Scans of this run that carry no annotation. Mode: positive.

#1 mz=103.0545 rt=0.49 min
Mass,rel_int
103.0562,999
84.9625,96
80.9626,77
82.9759,77

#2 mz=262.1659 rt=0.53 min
Mass,rel_int
262.1675,999
85.0303,474
200.1265,281
132.1015,275
246.1316,196
87.0460,120
228.1278,117
218.1445,95
131.0745,89
144.1015,82
182.1221,82
211.0038,82
117.0622,79
148.0566,79
258.1020,79
146.9946,76
130.0322,73
158.0916,73
197.0379,73
158.1141,70
247.2250,70
218.1201,66
244.1175,63
112.1133,60
164.0902,60
185.0785,60
216.0675,57
177.0648,54

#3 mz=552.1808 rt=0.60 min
Mass,rel_int
152.0582,999
284.1000,658
285.1040,101
137.0462,59
153.0434,43

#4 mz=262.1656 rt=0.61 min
Mass,rel_int
262.1635,999
85.0291,332
145.0478,205
246.1317,84
245.0557,83
185.0791,65
172.0768,60
144.1000,57
166.0831,55
84.0854,52
169.0964,48
190.9877,48
148.0604,46
98.0513,45
120.0762,45
147.9705,45
86.0957,41
124.0669,40
170.0279,38
179.0469,36
215.0800,36
236.1597,36
142.0293,33
218.1437,33
87.1024,31
170.1201,28
195.0205,28
115.9387,24

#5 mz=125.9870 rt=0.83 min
Mass,rel_int
84.9610,999
102.9694,161
121.0310,134
99.0052,88
108.9900,77

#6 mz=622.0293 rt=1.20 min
Mass,rel_int
622.0265,999
540.0101,117
477.9820,91
204.9774,68
247.9365,63
455.9889,63
558.0121,63
413.9781,54
525.3261,54
574.9464,50
602.0205,46
254.9291,45
289.9449,43
196.9687,42
457.9952,40
463.9516,39
252.9293,35
274.9417,35
267.9397,33
292.9215,33
415.9721,33
229.9155,32
357.4171,32
371.9720,32
435.9778,31
485.9139,31
540.9827,31
163.0267,29

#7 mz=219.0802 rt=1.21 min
Mass,rel_int
219.0832,999
116.0518,205
143.9988,167
150.0603,136
193.0188,129
84.0443,115
202.0550,115
173.0468,101
85.0508,97
202.1100,97
84.9623,87
209.0371,87
142.0320,84
116.0696,80
195.0163,80
149.0087,77
201.0062,77
186.0899,70
204.0434,70
162.9217,63
165.0081,63

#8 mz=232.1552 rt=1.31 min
Mass,rel_int
232.1534,999
85.0307,365
208.9750,208
162.9677,142
85.0142,115
179.9661,94
182.9846,94
100.9720,87
173.8207,81
195.0272,78
172.8810,75
162.9431,72
134.0821,63
174.9872,63
144.9508,60
134.0155,57
209.9816,54
217.0831,51
187.1270,48
202.9755,45
119.9850,42
170.9441,42
225.0628,42

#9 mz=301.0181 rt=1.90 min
Mass,rel_int
221.0618,999
186.0900,217
220.9936,140
219.0237,105
204.0368,102
223.0463,98
185.0828,95
138.9736,91
241.1267,88
255.0343,84
81.0722,74
222.2841,74
283.2614,74
239.1689,70
238.0517,67
160.1508,49
225.2446,46

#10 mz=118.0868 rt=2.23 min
Mass,rel_int
118.0863,999
90.9464,144

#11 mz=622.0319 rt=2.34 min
Mass,rel_int
622.0279,999
540.0011,93
289.9541,70
455.9839,57
483.4458,42
248.9333,41
232.9232,40
479.0504,40
331.9578,39
477.9811,39
533.4634,39
558.0092,39
342.7979,36
415.9723,36
386.0155,34
527.3683,33
208.8990,31
185.0292,29
202.9842,28
269.9460,28
311.9476,28
387.9588,28
244.9289,26
250.9154,26
290.0037,26
610.2642,26
212.9531,25
246.9854,25

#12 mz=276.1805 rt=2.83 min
Mass,rel_int
276.1834,999
97.0686,117
120.0630,77
85.0319,66
274.1650,62
103.0402,55
248.9899,55
125.0640,53
130.0862,51
181.1288,51
258.2541,51
115.0746,48
120.0855,48
130.0172,40
204.1516,40
203.1028,39
136.0733,37
145.0490,35
257.1523,29
257.8965,29

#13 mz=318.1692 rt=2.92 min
Mass,rel_int
318.1695,999
120.0808,219
310.6654,194
133.0645,166
86.0971,164
201.1211,154
132.0759,129
316.1485,109
171.1130,102
203.1086,102
136.9400,97
187.1070,97
218.9687,94
257.1088,80
164.0377,77
173.1258,72
244.2007,72
301.1525,72
158.0718,70
229.1267,70
301.0704,67
261.1402,65
316.2079,65
115.0790,62
181.0931,62
195.0745,62
261.1000,62
230.8729,60

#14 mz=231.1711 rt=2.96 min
Mass,rel_int
231.1694,999
86.0958,260
130.0851,163
145.0491,154
187.0021,130
141.1066,127
133.0875,112
164.0775,103
114.0392,100
199.0609,100
86.0305,97
129.0909,94
140.1163,81
180.0975,78
192.0721,69
85.0133,66
100.0587,66
208.9645,63
185.1707,57
164.0333,54
208.0036,45
194.0428,42

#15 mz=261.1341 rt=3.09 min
Mass,rel_int
261.1303,999
146.0617,133
227.9535,133
198.1016,109
217.9605,105
193.0293,92
104.0489,88
120.0780,88
167.0214,88
230.8194,88
170.1173,85
223.0425,85
132.0790,82
84.0826,75
118.0652,75
86.0967,68
171.9589,68
231.1370,61
243.1339,61
245.0871,58
156.0792,54
201.1093,51
224.0281,48

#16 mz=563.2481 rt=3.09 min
Mass,rel_int
563.2534,999
171.1167,261
560.7332,219
201.0678,205
265.0820,180
228.0504,166
246.0946,166
262.1034,148
301.0355,148
225.1228,145
245.0735,145
310.0750,141
257.1117,134
401.2169,134
388.1888,131
506.2636,131
136.0787,117
172.1171,117
314.1819,117
379.2148,117
464.3966,117
129.1060,113
255.1489,113
393.1375,113
509.1978,113
560.9531,113
511.5934,109
519.2347,109

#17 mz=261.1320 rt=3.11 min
Mass,rel_int
261.1309,999
86.0968,299
146.0599,183
120.0806,152
218.0007,143
211.0496,129
248.0441,129
213.1023,125
85.0608,120
175.0177,120
199.0921,120
215.9826,120
171.1139,116
258.0459,112
112.8596,107
140.1137,103
129.0999,98
216.1108,98
228.0527,94
150.0640,89
248.1457,89
257.1701,89
132.0776,80
150.9740,76

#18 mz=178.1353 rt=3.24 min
Mass,rel_int
178.1341,999
102.9692,91
149.0096,85
127.9884,80
156.9767,80
113.9629,77
150.0182,77
132.1050,66
157.0235,63
167.0230,58
144.0653,55
172.0334,55
135.9279,49
120.0775,30

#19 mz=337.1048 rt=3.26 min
Mass,rel_int
337.1045,999
128.0668,257
319.3047,213
335.2314,198
241.1466,158
144.0662,153
126.0523,148
155.0832,143
84.0769,139
260.2032,139
206.1129,134
150.0511,129
254.1126,129
264.1524,129
246.2233,124
188.1244,119
225.1405,119
228.1399,119
127.0877,114
276.1268,114
315.0546,114
318.1438,114
81.0713,109
221.1058,104
305.1598,104
129.0993,99
161.0660,99
183.0846,99

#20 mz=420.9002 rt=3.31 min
Mass,rel_int
420.8996,999
185.1645,500
213.1600,363
129.1014,254
86.0988,212
418.9333,120
418.2049,107
202.0863,99
201.1207,88
381.8587,88
226.1224,86
353.8610,78
159.0782,71
87.0995,69
343.1436,69
418.1632,69
367.4528,67
418.8772,67
415.1511,65
156.0791,63
260.1954,63
415.2311,63
115.0223,61
176.1279,61
105.0384,59
186.1672,59
279.1615,59
302.0945,59

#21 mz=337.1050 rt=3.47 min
Mass,rel_int
337.1035,999
120.0815,336
159.0944,317
129.1004,274
84.0804,230
335.1850,226
335.1429,211
254.1728,202
334.6577,187
244.0927,183
331.2153,183
205.0981,168
297.8460,168
140.1116,163
203.0535,163
201.1243,154
166.0881,144
335.2620,144
126.0709,139
179.0528,139
295.1273,139
207.0593,135
215.1096,135
86.0962,130
76.0362,125
187.1087,125
214.1266,125
241.1220,125

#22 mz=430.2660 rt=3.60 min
Mass,rel_int
430.2692,999
86.0982,470
84.0843,251
147.0773,237
237.1331,219
120.0824,199
130.0459,184
428.2558,175
172.1139,164
197.1306,164
129.1069,149
166.0575,149
391.2032,149
115.0858,143
104.0526,131
384.1843,129
163.0719,126
223.1520,126
260.1973,126
304.0882,120
307.6632,120
102.0580,117
147.1109,114
122.0741,111
171.0775,111
406.2462,111
428.6616,108
137.0744,105

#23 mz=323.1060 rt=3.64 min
Mass,rel_int
192.1021,999
146.0970,711
323.1096,229
132.0152,202
130.0672,141
193.1029,98
205.0748,82
120.0787,77
119.9015,73
281.1357,72
261.1761,70
305.1464,57
178.0589,54
310.1758,54
107.0486,48
287.1010,45
115.0727,43
129.0731,43
211.0746,43
317.9167,43
188.0383,41
197.1528,41
266.0290,41
267.0623,41

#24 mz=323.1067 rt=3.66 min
Mass,rel_int
192.1053,999
146.0984,719
323.1114,207
191.9634,198
142.0895,172
128.0648,151
110.0721,142
229.1541,142
244.1716,142
321.1611,142
86.0967,129
192.0297,129
307.1454,125
212.1031,121
129.0735,116
193.1057,116
218.0852,116
84.0823,112
130.0455,112
227.0961,112
130.0832,108
284.1271,108
114.0930,103
156.0773,103
314.6797,103
231.0130,99
249.1576,99
265.2535,99

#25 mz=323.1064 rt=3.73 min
Mass,rel_int
192.1028,999
146.0957,326
323.1072,220
120.0799,129
193.1055,120
147.1001,97
129.0694,93
166.0848,90
129.1018,85
192.0600,72
154.1628,70
310.1017,69
132.0103,66
104.0546,60
238.0047,49
138.0638,48
278.1136,48
288.2060,48
315.1927,48
245.1093,46
86.1001,45
125.0694,43
84.0832,42
190.9548,42
292.1188,42
301.1103,42
143.1186,40
174.0374,40

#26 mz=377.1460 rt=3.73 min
Mass,rel_int
377.1516,999
243.0839,237
86.0985,150
116.0697,144
265.1331,133
310.1618,118
364.1868,115
288.9736,113
172.0698,107
326.7986,107
124.0830,104
303.2337,104
239.8273,98
89.0585,95
219.1060,92
165.1009,90
182.0651,90
369.1687,90
101.0758,87
129.0666,87
197.1294,87
325.1081,87
118.0769,84
187.9845,84
193.1013,84
244.1254,84
256.1156,84
137.0729,81

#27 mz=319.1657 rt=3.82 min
Mass,rel_int
319.1661,999
130.0664,225
85.0296,94
176.0711,85
260.0947,36
131.0711,30
177.0781,20
144.0990,15
144.0809,14
158.0580,14
300.1281,14
86.0949,11
110.0675,10
313.8339,10

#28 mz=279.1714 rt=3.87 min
Mass,rel_int
120.0820,999
279.1685,589
86.0993,219
146.0589,176
121.0843,92
120.0452,83
166.0829,80
103.0566,68
156.0816,63
167.0923,59
188.0540,59
204.0846,59
127.0337,54
142.0723,54
227.0799,47
132.1029,46
215.0888,46
255.8801,46
93.0664,44
197.1490,44
224.0682,44
201.0809,41
206.0746,41

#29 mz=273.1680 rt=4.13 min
Mass,rel_int
273.1657,999
243.0698,135
261.7758,107
112.0276,94
262.1821,94
140.1031,91
191.1221,82
198.0750,82
205.9852,82
238.0254,75
249.1037,75
251.9964,75
230.1187,72
202.1200,69
85.0281,63
132.0094,60
259.1039,60
216.1679,57
246.7212,57
129.1212,44

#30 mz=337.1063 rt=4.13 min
Mass,rel_int
337.1072,999
171.1145,284
185.0936,201
335.1684,166
143.1137,125
195.1272,125
202.9675,121
201.0277,118
206.9702,114
200.0025,111
128.0725,108
206.1318,97
112.0903,94
129.1019,90
183.0082,90
243.9956,87
213.1180,83
283.0813,83
331.2144,83
142.0370,73
179.0848,73
190.0550,73
191.1430,69
251.0026,69
288.1245,69
323.0868,62
120.0821,59
132.0731,59

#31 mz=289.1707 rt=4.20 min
Mass,rel_int
289.1746,999
99.1221,206
175.1006,201
131.0985,171
206.0795,159
274.1526,159
211.0588,154
176.0827,150
280.0327,146
280.1685,124
166.0979,120
134.0151,116
190.0929,116
246.0445,107
116.0711,103
185.1572,99
202.1102,99
269.2001,99
119.0860,94
207.0860,94
85.0852,90
218.0951,90
252.8829,90
178.1081,86
231.0328,86
130.0638,81
159.0827,81
189.0823,81

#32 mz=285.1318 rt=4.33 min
Mass,rel_int
285.1311,999
115.0505,116
221.0119,109
283.1411,101
82.0685,97
261.0376,97
207.0567,94
227.0089,94
228.9321,86
250.0004,82
208.1250,79
227.0984,79
120.0472,75
184.9839,75
152.0700,64
258.1544,60
140.1678,56
270.1314,45

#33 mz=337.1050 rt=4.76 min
Mass,rel_int
337.1050,999
195.0005,132
288.9877,117
251.1096,74
291.6979,74
114.9585,72
243.1076,72
228.0091,69
218.9941,66
233.0152,66
276.0822,66
148.1097,63
175.1113,60
265.9998,60
90.0607,54
281.0898,54
323.1247,54
331.1284,54
184.0643,49
333.0723,49
261.0522,46
255.0763,43
304.1454,34

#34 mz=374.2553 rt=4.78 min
Mass,rel_int
374.2565,999
135.1178,130
213.0781,96
153.1194,88
127.1142,86
278.8867,75
311.0871,75
333.0591,71
363.1581,68
184.1088,66
200.1583,66
316.0569,58
177.1196,51
306.9162,51
161.0095,49
277.1100,49
85.0305,47
97.0622,47
195.1372,47
234.0860,47
282.9936,47
122.0172,45
166.0899,45
292.9622,45
352.1400,45
243.0138,43
372.3474,43
211.0281,41

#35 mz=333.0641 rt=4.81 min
Mass,rel_int
333.0665,999
331.2234,153
149.0602,90
273.1389,50
145.0182,42
273.0851,40
254.9597,39
309.0484,38
286.1175,33
142.0269,32
304.1753,29
304.9862,29
83.0879,28
172.1107,28
271.8178,28
168.0790,25
281.0517,25
110.1042,24
250.1087,24
197.1320,22
234.9589,22
272.1199,18

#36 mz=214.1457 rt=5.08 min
Mass,rel_int
214.1446,999
125.9893,250
168.1376,218
172.1357,143
151.9300,135
161.9992,119
184.1232,115
169.1426,111
96.0820,99
119.0051,99
102.9717,91
120.9833,91
84.9601,83
193.0093,83
144.0031,71

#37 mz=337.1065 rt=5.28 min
Mass,rel_int
337.1026,999
244.0689,155
112.9249,133
325.7000,133
157.1060,124
335.1431,124
264.9940,119
130.0835,110
283.0461,110
146.9995,106
284.8723,106
264.9573,102
196.1103,97
295.0379,97
294.1222,93
278.6969,88
260.9438,80
335.2705,80
251.9951,75
277.1362,75
207.1350,62
290.2245,57
324.0133,53

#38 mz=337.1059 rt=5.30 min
Mass,rel_int
337.1043,999
335.1851,214
216.9114,118
258.9034,115
266.0746,101
314.0139,95
282.1314,90
109.1046,87
284.1140,87
327.1072,87
304.9269,81
166.0102,78
173.0952,72
174.0929,72
335.2332,66
169.0576,64
194.0044,58
253.0445,58
335.1586,58
292.9731,49
313.1996,49
249.2656,46
300.2163,46
312.0688,43
334.9781,43
295.0015,40
334.6965,40
331.9032,38

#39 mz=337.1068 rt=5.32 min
Mass,rel_int
337.1080,999
189.0951,134
244.9570,126
335.2245,126
256.9630,100
258.9914,100
233.0850,88
237.0834,88
252.0507,88
257.9839,88
272.0336,84
131.1398,80
262.9315,80
128.9844,77
263.0463,77
299.0894,77
335.2686,77
178.1223,73
265.0422,73
220.0575,69
302.0405,69
335.0412,69
115.0759,65
297.0354,65
289.0905,61
251.0763,57
203.1976,54
280.9602,54

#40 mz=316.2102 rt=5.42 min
Mass,rel_int
314.2336,999
85.0280,288
149.0605,126
153.1300,93
107.0717,86
149.0137,83
204.0878,79
255.1585,78
144.0434,63
210.9890,58
269.7425,56
172.0340,55
307.1596,55
82.9464,51
307.6857,48
111.1147,46
314.1373,45
248.0008,43
248.9435,43
298.1540,43
217.1730,41
256.1476,41
262.1887,41
281.2370,41

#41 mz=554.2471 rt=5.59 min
Mass,rel_int
554.2462,999
536.2372,157
518.2285,105
500.2190,79
537.2366,62
519.2310,43
501.2110,26
538.2744,26
484.2468,16
520.2841,14
436.2471,13
502.2422,13
520.2264,13
148.0042,13
539.2852,12
142.0535,11
222.9770,11
526.7621,11
552.3563,11
510.2217,11
395.2596,10
502.2165,9
213.1672,9
482.2068,8
518.3421,8
539.2509,8
546.3734,8
306.0707,8

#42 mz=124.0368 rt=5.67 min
Mass,rel_int
113.9652,999
112.0284,938
122.0397,817
78.0264,726
81.9553,636
124.0364,575
82.0127,424

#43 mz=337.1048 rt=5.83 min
Mass,rel_int
337.1055,999
314.2186,162
167.0301,150
183.1648,150
228.9881,138
233.1304,129
187.1169,117
252.9744,113
300.2668,113
92.9710,105
284.1209,105
123.0456,101
311.1288,97
301.2187,93
166.1208,89
294.0515,89
294.9784,89
127.0133,85
179.1053,77
335.2278,77
152.0539,73
214.9248,73
253.1910,73
299.2017,69
158.9951,61
334.7042,61
335.1521,61

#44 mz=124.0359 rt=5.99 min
Mass,rel_int
124.0397,999
106.0303,238
80.0509,119
84.9571,93
113.9622,79

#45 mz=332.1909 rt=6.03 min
Mass,rel_int
332.1915,999
149.0621,116
86.0059,102
230.1187,100
132.0110,66
157.0685,59
286.1850,59
315.1085,48
212.1114,47
315.1615,47
137.0971,46
237.9736,44
109.0627,41
169.1247,40
241.2518,40
87.9277,39
257.0123,39
278.0172,39
275.0687,37
97.0686,36
119.0888,36
187.1492,36
236.0441,36
285.1028,36
295.0962,36
203.1053,35
330.2823,35
197.1372,33

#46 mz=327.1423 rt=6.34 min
Mass,rel_int
327.1442,999
281.1359,149
81.0362,51
243.0503,46
211.0634,41
235.0526,40
223.0772,39
269.0309,39
112.1163,37
285.2799,32
312.2004,32
213.0913,31
284.1119,31
269.0626,30
323.0639,30
207.0600,29
85.0277,28
208.0664,28
168.9791,25
237.1233,25
254.0444,24
291.1899,24
303.0016,24
199.1469,22
247.0227,22
261.1557,20
308.2607,20
186.9929,17

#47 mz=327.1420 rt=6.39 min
Mass,rel_int
327.1412,999
208.1019,379
298.1259,294
261.9831,196
232.0115,167
236.1132,163
309.2189,159
207.0509,143
300.0850,139
268.1186,135
257.0013,126
238.1073,122
249.9716,114
289.1766,114
256.0092,106
299.1339,106
112.9177,102
131.0902,102
209.1201,94
240.0878,94
97.0263,90
200.0804,90
307.1374,90
249.2794,86
200.1320,82
230.1281,77
211.0856,73
281.1367,73

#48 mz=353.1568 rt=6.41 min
Mass,rel_int
353.1570,999
351.2340,184
147.1153,104
285.1014,98
151.0366,95
330.0131,95
283.1223,92
329.0974,89
254.0818,86
306.0482,86
283.9430,83
282.9997,77
319.6672,77
233.0062,74
270.0172,74
305.2355,74
141.9720,70
154.0531,70
241.1924,67
237.1484,64
311.9928,64
313.0422,64
299.1971,61
259.0603,58
228.2081,52
239.0472,46
261.2108,43

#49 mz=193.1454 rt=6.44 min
Mass,rel_int
83.0730,999
84.0812,257
138.1298,180
135.0437,158
139.1342,151
95.0873,136
133.0923,129
156.0463,121
82.0573,114
121.0949,110
138.0687,110
96.0820,107
165.0790,107
188.0241,95
171.1251,92
175.1163,92
93.0653,81
135.0828,81
90.9506,77
151.9770,77
82.0686,70
96.9640,51
169.2159,51

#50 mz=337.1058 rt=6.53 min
Mass,rel_int
337.1066,999
255.0034,120
231.7827,117
243.7964,108
266.0056,102
293.0034,102
328.9759,102
335.2228,99
244.0504,96
268.1225,92
214.0233,83
180.9567,80
105.0321,74
191.1754,74
284.1361,71
229.0408,68
188.0636,65
215.1116,65
275.1689,65
214.9985,55
302.0201,52
80.9461,49
287.9443,49
290.8131,49
335.1500,40
211.0703,37

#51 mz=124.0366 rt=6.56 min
Mass,rel_int
124.0387,999
106.0302,542
80.0495,339
83.0841,339
96.0452,288

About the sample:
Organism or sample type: Mus musculus
Mass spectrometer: Bruker impact HD (Q-TOF)
Run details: time: embryonic day 17.5; material: placenta
Dataset: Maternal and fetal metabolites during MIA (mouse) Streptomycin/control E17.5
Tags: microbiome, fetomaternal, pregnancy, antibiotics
